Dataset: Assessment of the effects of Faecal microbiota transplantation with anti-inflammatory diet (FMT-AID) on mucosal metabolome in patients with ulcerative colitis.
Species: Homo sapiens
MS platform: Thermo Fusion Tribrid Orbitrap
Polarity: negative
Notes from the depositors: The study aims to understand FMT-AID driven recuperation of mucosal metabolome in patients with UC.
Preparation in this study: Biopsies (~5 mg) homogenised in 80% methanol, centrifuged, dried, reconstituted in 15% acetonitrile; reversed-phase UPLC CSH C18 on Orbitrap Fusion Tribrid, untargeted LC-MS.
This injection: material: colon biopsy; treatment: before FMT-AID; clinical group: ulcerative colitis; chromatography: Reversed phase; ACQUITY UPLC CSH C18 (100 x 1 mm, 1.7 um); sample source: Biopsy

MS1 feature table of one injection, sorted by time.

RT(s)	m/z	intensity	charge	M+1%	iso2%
414	215.0926	1.3e4	-	-	-
414	136.8916	1.2e4	-	-	-
414	357.2145	8.1e3	-	-	-
416	152.9784	3.2e4	-	-	-
416	473.2620	1.7e4	-	-	-
416	344.1829	1.6e4	-	-	-
416	562.2524	1.6e4	-	-	-
416	463.1837	1.4e4	-	-	-
416	258.9602	9.4e3	-	-	-
418	146.9232	3.7e4	-	-	-
418	300.1931	1.6e4	-	-	-
418	218.0493	1.3e4	-	-	-
418	330.1674	9.8e3	-	-	-
418	203.0926	8.3e3	-	-	-
418	127.0035	8.2e3	-	-	-
418	458.5797	6.5e3	-	-	-
418	330.9209	6.5e3	-	-	-
420	91.0128	4.5e4	-	-	-
420	316.1880	2.6e4	-	-	-
420	438.5667	2.5e4	-	-	-
420	154.0145	2.3e4	-	-	-
420	369.1782	1.6e4	-	-	-
420	406.1357	1.5e4	-	-	-
420	470.2623	1.0e4	-	-	-
421	597.2717	2.2e4	2	68	-
421	510.2573	1.6e4	-	-	-
421	661.8708	1.3e4	2	111	-
421	449.2044	1.0e4	-	-	-
421	138.9801	1.0e4	-	-	-
421	356.1466	9.9e3	-	-	-
421	421.8838	8.7e3	-	-	-
421	116.9145	7.8e3	-	-	-
421	142.9961	6.6e3	-	-	-
421	342.0598	6.5e3	-	-	-
421	166.0145	6.4e3	-	-	-
423	394.1622	4.5e4	-	-	-
423	119.9468	1.9e4	-	-	-
423	515.2836	1.2e4	-	-	-
423	236.9266	7.4e3	-	-	-
423	300.1355	7.1e3	-	-	-
423	327.8593	6.5e3	-	-	-
425	358.1986	4.3e4	-	-	-
425	547.2890	4.2e4	-	-	-
425	151.0399	3.9e4	-	-	-
425	555.2788	3.4e4	-	-	-
425	363.1200	3.0e4	-	-	-
425	630.2633	2.5e4	-	-	-
425	784.4946	2.2e4	-	-	-
425	177.9570	1.8e4	-	-	-
425	193.0142	1.8e4	-	-	-
425	190.0509	1.1e4	-	-	-
425	232.9319	6.5e3	-	-	-
427	360.0622	5.5e4	-	-	-
427	333.0432	5.0e4	-	-	-
427	90.9944	3.8e4	-	-	-
427	544.2780	3.7e4	1	31	-
427	330.2036	2.5e4	-	-	-
427	233.0067	1.8e4	-	-	-
427	165.0237	1.6e4	-	-	-
427	306.9378	1.6e4	-	-	-
427	199.0013	8.0e3	-	-	-
427	150.9826	6.6e3	-	-	-
427	105.0192	6.3e3	-	-	-
429	602.3160	5.8e4	1	23	-
429	335.0402	1.4e4	-	-	-
429	401.2409	1.4e4	-	-	-
429	209.0456	1.0e4	-	-	-
429	156.0301	8.9e3	-	-	-
429	113.0606	7.4e3	-	-	-
429	109.0293	6.4e3	-	-	-
430	606.0748	4.5e4	-	-	-
430	375.1312	3.2e4	-	-	-
430	731.8325	2.6e4	2	61	-
430	514.2886	1.3e4	-	-	-
430	173.1183	7.9e3	-	-	-
430	311.9346	7.9e3	-	-	-
430	334.1774	7.5e3	-	-	-
430	162.9333	6.9e3	-	-	-
432	421.1368	7.3e4	1	19	-
432	112.9989	2.2e4	-	-	-
432	791.4315	2.0e4	-	-	-
432	659.2542	1.5e4	-	-	-
432	271.9295	1.0e4	-	-	-
432	224.9993	8.1e3	-	-	-
432	115.0035	6.7e3	-	-	-
432	232.9446	6.5e3	-	-	-
434	373.2095	5.4e4	-	-	-
434	222.9501	1.2e4	-	-	-
434	257.1032	1.1e4	-	-	-
434	289.9351	1.0e4	-	-	-
434	237.0617	9.0e3	-	-	-
434	116.9259	8.4e3	-	-	-
434	172.9579	8.2e3	-	-	-
434	99.0450	8.2e3	-	-	-
434	208.0544	7.7e3	-	-	-
434	139.0035	6.9e3	-	-	-
434	154.9961	6.7e3	-	-	-
436	243.1351	4.0e4	-	-	-
436	735.3796	2.7e4	-	-	-
436	193.9519	1.2e4	-	-	-
